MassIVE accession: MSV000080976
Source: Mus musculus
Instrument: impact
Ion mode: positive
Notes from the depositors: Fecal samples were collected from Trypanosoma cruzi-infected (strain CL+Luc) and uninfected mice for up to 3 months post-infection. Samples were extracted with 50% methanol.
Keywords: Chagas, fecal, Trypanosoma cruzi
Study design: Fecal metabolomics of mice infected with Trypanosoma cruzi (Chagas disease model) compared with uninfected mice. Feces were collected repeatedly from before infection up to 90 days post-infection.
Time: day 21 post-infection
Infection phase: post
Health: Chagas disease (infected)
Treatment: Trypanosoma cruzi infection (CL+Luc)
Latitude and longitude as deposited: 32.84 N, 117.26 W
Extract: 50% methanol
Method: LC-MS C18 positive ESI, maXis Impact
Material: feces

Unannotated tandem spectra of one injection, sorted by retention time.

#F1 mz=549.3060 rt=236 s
86.101,0.10
100.081,0.12
116.075,0.28
120.085,0.26
136.080,0.06
146.085,1.00
147.049,0.06
147.088,0.05
159.096,0.06
162.061,0.06
171.153,0.07
178.057,0.06
187.110,0.09
213.163,0.06
259.169,0.86
260.171,0.11
263.143,0.36
264.146,0.07
287.163,0.35
288.167,0.10
343.168,0.10
547.315,0.05

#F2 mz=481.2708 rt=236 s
85.034,0.39
86.101,0.09
110.076,0.10
120.085,0.20
126.026,0.47
137.064,0.10
144.106,0.13
148.079,0.09
149.136,0.22
156.082,0.14
167.148,0.14
177.059,0.09
187.148,0.12
213.154,0.09
225.165,0.09
231.163,0.31
269.179,0.16
302.144,0.13
320.153,0.09
355.259,0.13
356.247,1.00
357.249,0.26

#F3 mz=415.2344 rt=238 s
72.087,0.13
107.054,0.32
137.064,0.79
138.068,0.07
149.064,0.11
179.074,0.12
220.137,1.00
221.140,0.16
237.163,0.55
238.167,0.08
250.147,0.82
251.150,0.13
267.173,0.47
268.177,0.07

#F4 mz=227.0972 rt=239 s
91.059,0.06
94.046,0.12
107.055,1.00
108.059,0.08
122.041,0.21
137.064,1.00
138.068,0.08
158.053,0.08
159.046,0.07
160.995,0.24
170.051,0.08
179.006,0.57
180.011,0.10
184.973,0.08
187.079,0.17
188.064,0.13
193.067,0.07
197.015,0.47
205.090,0.14
211.078,0.17
215.027,0.39
222.047,0.07

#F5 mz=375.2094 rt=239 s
110.077,0.05
120.086,0.06
303.181,1.00
304.183,0.14

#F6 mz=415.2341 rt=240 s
72.087,0.13
86.102,0.04
107.054,0.34
137.064,0.85
138.067,0.09
149.064,0.11
179.074,0.13
220.137,1.00
221.140,0.14
237.163,0.50
238.167,0.07
250.147,0.84
251.150,0.14
267.173,0.45
268.177,0.07

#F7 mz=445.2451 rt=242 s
72.087,0.06
137.064,0.66
138.067,0.06
179.074,0.13
250.147,1.00
251.150,0.18
267.174,0.72
268.177,0.13

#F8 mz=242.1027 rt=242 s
94.047,0.07
122.041,0.17
137.064,1.00
138.067,0.09
150.072,0.06
160.996,0.21
174.049,0.05
179.006,0.31
187.081,0.05
193.021,0.05
197.016,0.40
198.023,0.05
210.024,0.04
211.032,0.06
211.077,0.07
215.026,0.29
216.034,0.04
228.036,0.03
229.041,0.05
229.090,0.13
238.020,0.04

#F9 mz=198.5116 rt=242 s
156.979,0.24
163.997,1.00
164.021,0.19
173.002,0.71
174.984,0.29
176.023,0.17
176.986,0.54
177.014,0.38
191.031,0.15
193.979,0.26
194.994,0.34

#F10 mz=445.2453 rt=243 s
72.087,0.07
137.064,0.78
138.068,0.07
179.074,0.15
250.147,1.00
251.150,0.18
267.173,0.66
268.177,0.11

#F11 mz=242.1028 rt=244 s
94.047,0.07
122.041,0.21
137.064,1.00
138.069,0.08
150.073,0.08
160.996,0.23
174.048,0.07
179.005,0.34
180.011,0.05
187.080,0.05
197.015,0.40
198.019,0.05
205.086,0.05
211.030,0.06
211.078,0.07
215.027,0.24
216.034,0.05
228.032,0.04
229.041,0.05
229.088,0.11
238.018,0.04
239.028,0.04

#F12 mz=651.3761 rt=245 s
116.075,0.15
212.131,0.16
229.158,0.30
261.163,0.18
264.126,0.58
282.136,0.37
311.178,0.50
339.173,0.41
341.188,0.69
342.191,0.16
359.199,1.00
360.202,0.24
369.183,0.53
377.209,0.41
387.194,0.72
388.197,0.19
405.204,0.29
452.256,0.33
482.267,0.41
500.277,0.35
567.320,0.17
597.330,0.25

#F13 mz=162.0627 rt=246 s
89.044,0.23
90.051,0.03
116.054,1.00
117.062,0.29
118.069,0.04
134.063,0.07
144.049,0.07

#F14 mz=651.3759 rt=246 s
116.075,0.15
212.132,0.19
229.158,0.26
233.168,0.14
261.163,0.17
264.126,0.64
282.136,0.41
311.178,0.52
339.173,0.38
341.189,0.69
342.191,0.17
359.199,1.00
360.202,0.23
369.183,0.47
377.209,0.37
387.194,0.62
388.197,0.16
405.204,0.27
452.257,0.28
482.268,0.33
500.277,0.27
597.329,0.19

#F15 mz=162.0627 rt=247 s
89.044,0.18
90.050,0.05
116.054,1.00
117.061,0.36
134.064,0.03
144.049,0.11

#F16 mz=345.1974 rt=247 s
273.170,1.00
274.173,0.12

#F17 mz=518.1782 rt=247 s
109.034,0.03
126.026,0.09
145.033,0.04
159.121,0.04
162.059,1.00
163.062,0.12
177.058,0.12
190.053,0.24
191.055,0.03
208.066,0.14
337.255,0.07
355.267,0.03
462.268,0.04

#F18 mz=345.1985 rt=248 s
273.170,1.00
274.173,0.09

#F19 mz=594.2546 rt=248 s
126.026,0.13
208.068,0.20
209.136,0.04
225.167,0.04
227.146,0.14
229.162,0.05
235.151,0.04
253.162,0.09
317.229,0.12
335.240,0.80
336.243,0.19
352.159,0.06
353.250,0.21
354.253,0.06
378.177,0.06
460.253,0.58
461.257,0.15
462.255,0.05
478.265,1.00
479.269,0.28
480.266,0.06
496.273,0.04

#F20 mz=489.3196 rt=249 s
86.102,0.34
116.075,0.26
120.085,0.59
121.088,0.05
175.123,0.03
229.158,0.19
233.168,1.00
234.172,0.16
261.163,0.51
262.166,0.10

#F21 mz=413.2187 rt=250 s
117.038,0.04
145.033,0.39
146.036,0.04
147.048,0.17
149.064,0.05
177.059,1.00
178.062,0.10
220.137,0.11
237.164,0.13
250.147,0.05
267.173,0.04

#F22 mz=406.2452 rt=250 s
86.102,0.19
100.081,0.18
112.117,0.26
113.120,0.05
120.085,0.05
124.116,0.05
126.132,0.09
127.091,0.06
136.078,0.04
152.111,0.03
166.092,0.04
169.138,0.60
170.141,0.04
197.132,0.03
213.163,1.00
214.167,0.11
241.158,0.04
279.173,0.06
361.156,0.06

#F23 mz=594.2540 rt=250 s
126.026,0.28
199.151,0.10
208.068,0.26
209.137,0.10
227.147,0.20
229.161,0.08
253.161,0.14
317.229,0.11
319.245,0.06
335.239,0.77
336.242,0.21
337.256,0.31
338.258,0.06
352.158,0.10
353.251,0.18
460.254,0.56
461.256,0.17
462.269,0.61
463.270,0.15
478.264,1.00
479.267,0.31
480.275,0.14

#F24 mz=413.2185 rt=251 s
117.038,0.05
145.032,0.43
146.036,0.05
147.048,0.06
149.064,0.06
177.058,1.00
178.062,0.11
220.136,0.11
237.163,0.11

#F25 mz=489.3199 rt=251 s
86.102,0.28
116.076,0.21
120.085,0.55
121.088,0.04
229.158,0.19
230.161,0.03
233.168,1.00
234.171,0.17
261.162,0.38
262.167,0.08
272.179,0.06
403.231,0.04

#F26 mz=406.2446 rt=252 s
86.101,0.37
100.080,0.22
112.117,0.45
120.086,0.06
124.115,0.06
126.132,0.13
127.091,0.09
136.080,0.14
152.111,0.05
159.120,0.05
162.117,0.08
166.087,0.06
169.137,0.79
170.138,0.07
192.107,0.05
197.131,0.11
213.164,1.00
214.164,0.10
241.156,0.06
279.171,0.05
305.189,0.05
387.195,0.05

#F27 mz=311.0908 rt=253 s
92.055,0.19
108.049,0.36
110.065,0.04
127.054,0.04
141.058,0.03
154.065,0.10
155.072,0.08
156.015,0.40
156.081,1.00
157.084,0.05
173.062,0.08
218.026,0.08
230.083,0.05
245.107,0.13

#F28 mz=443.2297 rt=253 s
117.038,0.04
137.064,0.05
145.033,0.36
146.036,0.04
149.064,0.04
177.059,1.00
178.062,0.13
250.147,0.13
267.174,0.20
268.176,0.04

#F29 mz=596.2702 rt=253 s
126.026,0.16
159.120,0.04
199.152,0.05
208.067,0.12
209.136,0.06
213.167,0.05
227.146,0.12
227.183,0.05
241.199,0.03
319.245,0.14
320.249,0.05
337.255,0.46
338.259,0.13
352.160,0.04
462.269,1.00
463.272,0.30
464.271,0.08
478.263,0.04
480.281,0.08

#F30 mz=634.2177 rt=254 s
518.226,0.03
534.220,0.05
536.236,1.00
537.239,0.33
538.239,0.08
554.247,0.10

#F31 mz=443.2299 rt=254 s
117.038,0.05
137.064,0.05
145.033,0.39
146.036,0.04
149.064,0.05
177.059,1.00
178.062,0.12
250.147,0.13
267.174,0.17

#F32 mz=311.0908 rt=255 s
92.055,0.22
108.049,0.37
110.065,0.03
125.064,0.03
127.054,0.04
141.057,0.04
154.065,0.11
155.072,0.08
156.015,0.44
156.081,1.00
157.084,0.05
173.063,0.08
218.026,0.08
230.083,0.04
245.106,0.11

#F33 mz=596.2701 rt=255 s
126.026,0.15
159.121,0.05
199.152,0.06
208.068,0.13
209.135,0.06
213.166,0.06
227.146,0.13
227.184,0.05
241.198,0.03
319.245,0.14
320.248,0.04
337.255,0.49
338.259,0.14
462.269,1.00
463.273,0.34
464.270,0.07
480.279,0.08

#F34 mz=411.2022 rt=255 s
117.038,0.04
145.033,0.36
146.036,0.05
147.048,0.38
148.052,0.05
149.065,0.06
177.058,1.00
178.061,0.09
218.121,0.04
235.146,0.06
237.164,0.04
265.158,0.04

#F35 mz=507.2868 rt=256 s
85.034,0.11
111.084,0.04
119.090,0.12
123.086,0.06
126.026,0.47
137.100,0.12
144.106,0.18
162.117,0.06
175.152,0.18
185.137,0.14
193.162,0.05
203.146,0.23
204.149,0.05
221.157,0.53
222.161,0.10
323.187,0.04
328.162,0.05
346.170,0.09
381.277,0.16
382.262,1.00
383.265,0.24
435.258,0.12

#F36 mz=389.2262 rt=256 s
121.105,0.03
317.196,1.00
318.201,0.14

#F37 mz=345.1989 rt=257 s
107.091,0.05
119.090,0.05
130.070,0.05
135.121,0.06
145.105,0.05
146.066,0.06
168.082,0.07
169.057,0.06
169.079,0.23
198.038,0.06
202.036,0.23
215.085,0.40
216.051,0.08
226.033,0.15
228.050,0.13
244.047,0.24
255.017,0.08
269.109,0.12
272.040,0.09
273.171,1.00
274.179,0.07
283.126,0.09

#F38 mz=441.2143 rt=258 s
117.038,0.04
145.033,0.35
146.036,0.04
149.064,0.04
177.059,1.00
178.062,0.11
265.158,0.08

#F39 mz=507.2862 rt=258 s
85.034,0.13
119.090,0.11
123.085,0.05
126.027,0.44
137.099,0.12
144.106,0.17
161.137,0.05
162.117,0.09
175.152,0.14
185.136,0.16
193.161,0.07
203.146,0.22
204.148,0.05
221.157,0.47
222.160,0.07
323.189,0.06
328.162,0.05
346.170,0.08
381.277,0.19
382.261,1.00
383.266,0.26
435.258,0.18

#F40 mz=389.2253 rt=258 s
109.104,0.04
120.085,0.06
202.034,0.03
242.024,0.05
244.045,0.04
255.016,0.03
260.042,0.06
317.196,1.00
318.200,0.12
331.215,0.05

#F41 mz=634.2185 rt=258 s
518.228,0.03
534.222,0.04
536.236,1.00
537.240,0.33
538.239,0.07
554.247,0.11
555.251,0.03

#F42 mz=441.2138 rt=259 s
117.038,0.05
145.033,0.35
146.036,0.03
149.064,0.04
177.058,1.00
178.061,0.11
265.158,0.08

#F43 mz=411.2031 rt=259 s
117.038,0.04
119.054,0.04
145.033,0.37
146.036,0.04
147.048,0.42
148.051,0.04
149.064,0.05
177.058,1.00
178.062,0.12
218.121,0.04
235.148,0.09
265.158,0.07

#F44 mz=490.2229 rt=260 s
85.033,0.17
86.103,0.04
120.085,0.08
123.048,0.15
144.107,0.05
146.064,0.04
149.065,0.04
159.096,0.07
163.078,0.04
177.058,0.03
184.079,0.04
221.157,0.08
233.169,0.10
249.152,0.35
250.155,0.10
263.142,0.04
267.163,0.03
351.181,0.12
352.188,0.05
410.257,1.00
411.259,0.20

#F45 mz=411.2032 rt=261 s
117.038,0.06
119.053,0.05
145.033,0.40
146.036,0.05
147.048,0.46
148.051,0.06
149.063,0.05
177.058,1.00
178.061,0.12
218.120,0.04
235.148,0.07
265.158,0.05

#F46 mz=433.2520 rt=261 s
147.048,0.07
159.095,0.05
204.105,0.05
247.089,0.05
273.165,0.03
351.181,0.03
361.222,1.00
362.224,0.21
369.193,0.03

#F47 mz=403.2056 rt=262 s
95.091,0.05
120.086,0.06
209.105,0.05
273.135,0.04
273.171,0.08
331.175,1.00
332.178,0.18
333.179,0.03
345.192,0.09

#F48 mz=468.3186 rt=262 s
86.102,0.05
109.107,0.07
110.076,0.57
111.079,0.07
121.107,0.04
145.034,0.04
147.047,0.07
147.120,0.05
155.111,0.04
156.081,1.00
157.084,0.10
157.138,0.06
175.043,0.04
177.058,0.13
180.105,0.07
207.067,0.06
244.169,0.07
277.219,0.05
422.302,0.16
423.305,0.05
465.195,0.06
466.294,0.06

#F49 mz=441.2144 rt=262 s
117.038,0.04
145.033,0.33
146.036,0.03
149.064,0.04
177.058,1.00
178.062,0.12
265.158,0.09

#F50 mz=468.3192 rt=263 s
86.101,0.11
98.987,0.03
109.106,0.03
110.076,0.58
111.079,0.06
145.033,0.04
156.081,1.00
157.083,0.08
157.139,0.07
177.060,0.11
180.104,0.06
185.133,0.03
199.184,0.04
207.070,0.06
217.136,0.04
244.169,0.06
277.218,0.04
422.304,0.22
423.312,0.07
424.316,0.04
465.196,0.07
466.292,0.07

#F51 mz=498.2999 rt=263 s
86.102,0.04
104.111,0.03
125.004,0.06
126.026,0.11
146.064,0.53
147.068,0.04
147.122,0.03
174.059,0.13
177.059,0.07
184.077,1.00
185.078,0.05
192.071,0.04
208.066,0.04
227.147,0.03
227.182,0.04
337.255,0.10
338.260,0.03
462.268,0.19
463.271,0.04
478.295,0.04

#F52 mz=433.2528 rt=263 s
177.059,0.05
204.106,0.05
229.077,0.03
247.087,0.08
275.210,0.04
303.180,0.03
351.185,0.08
361.222,1.00
362.224,0.18
363.224,0.04
369.195,0.08

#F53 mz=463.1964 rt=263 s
110.076,0.10
117.038,0.05
120.087,0.06
145.033,0.24
146.038,0.05
147.048,0.06
149.063,0.05
156.081,0.22
177.059,1.00
178.063,0.14
240.081,0.10
248.131,0.33
287.139,0.05
324.102,0.07
337.112,0.11
447.151,0.05
448.160,0.14
449.165,0.05
460.180,0.42
460.679,0.43
461.181,0.13
461.257,0.06

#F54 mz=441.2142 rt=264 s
117.038,0.04
145.032,0.35
146.036,0.04
149.064,0.04
177.058,1.00
178.062,0.12
265.158,0.08

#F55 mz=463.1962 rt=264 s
86.101,0.12
110.075,0.14
120.086,0.09
126.027,0.09
145.032,0.22
156.081,0.20
170.120,0.07
177.058,1.00
178.062,0.13
193.090,0.17
240.080,0.09
248.131,0.19
249.084,0.09
271.168,0.16
324.099,0.07
337.108,0.08
448.159,0.13
449.165,0.07
460.178,0.37
460.249,0.08
460.678,0.22
461.179,0.10

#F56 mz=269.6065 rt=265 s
117.037,0.16
131.051,0.07
145.033,0.48
163.040,0.07
177.058,1.00
178.064,0.10
199.003,0.08
200.989,0.09
208.008,0.08
210.025,0.07
217.993,0.13
228.033,0.07
235.015,0.15
236.007,0.10
237.009,0.18
240.081,0.12
249.086,0.14
250.042,0.08
253.029,0.20
254.013,0.29
255.021,0.18
268.049,0.09

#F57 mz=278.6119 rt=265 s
120.085,0.16
145.032,0.57
147.049,0.09
149.063,0.11
176.075,0.09
177.058,1.00
178.062,0.12
190.003,0.10
208.007,0.10
217.995,0.08
219.000,0.18
235.018,0.19
236.001,0.31
237.008,0.35
240.081,0.19
248.129,0.08
249.087,0.18
250.043,0.09
253.028,0.22
254.012,0.29
255.019,0.22
256.026,0.08

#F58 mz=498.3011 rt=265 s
125.003,0.06
126.026,0.15
130.070,0.07
146.064,0.29
159.095,0.05
159.121,0.06
174.057,0.10
177.059,0.07
184.077,1.00
185.079,0.05
185.136,0.04
199.152,0.06
208.067,0.08
209.136,0.06
213.167,0.05
227.146,0.07
319.244,0.05
337.255,0.19
338.259,0.06
414.305,0.05
462.267,0.23
463.271,0.08

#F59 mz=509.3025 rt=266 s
85.034,0.29
121.105,0.04
126.026,0.51
144.106,0.16
146.064,0.04
162.116,0.04
177.167,0.10
187.152,0.04
195.178,0.11
240.198,0.04
241.184,0.07
259.194,0.31
297.209,0.19
325.203,0.08
330.176,0.17
331.180,0.04
343.215,0.04
348.186,0.10
383.293,0.17
384.277,1.00
385.280,0.27
507.273,0.03

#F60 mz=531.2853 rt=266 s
126.027,0.05
144.106,0.10
148.008,1.00
150.004,0.04
177.058,0.03
262.181,0.17
263.185,0.03
346.203,0.06
347.187,0.22
348.191,0.05
370.168,0.13
402.195,0.12
403.196,0.03
406.259,0.09
407.266,0.03
450.298,0.04
472.199,0.30
473.204,0.10
486.268,0.04

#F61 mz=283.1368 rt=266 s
110.076,0.16
143.089,0.09
145.032,0.61
146.036,0.12
149.062,0.13
177.058,1.00
197.018,0.08
208.006,0.12
217.009,0.10
218.998,0.12
235.001,0.16
236.001,0.29
237.008,0.27
238.013,0.10
240.080,0.22
248.130,0.13
249.088,0.15
253.028,0.40
254.016,0.21
255.019,0.39
268.052,0.14
271.038,0.09

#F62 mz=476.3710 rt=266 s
81.075,0.06
85.033,0.17
109.106,0.07
133.105,0.04
135.118,0.04
144.105,0.08
149.135,0.04
162.116,0.04
247.087,0.06
261.226,0.04
279.235,0.12
280.239,0.04
333.178,0.06
351.186,0.16
352.188,0.04
369.194,0.15
370.201,0.04
405.247,1.00
406.252,0.17
419.257,0.04
433.155,0.05
451.171,0.07

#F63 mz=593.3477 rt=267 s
343.168,1.00
344.174,0.83
345.178,0.17
462.268,0.05
466.235,0.05
467.242,0.05
468.250,0.18
469.257,0.15
470.261,0.04
591.318,0.17
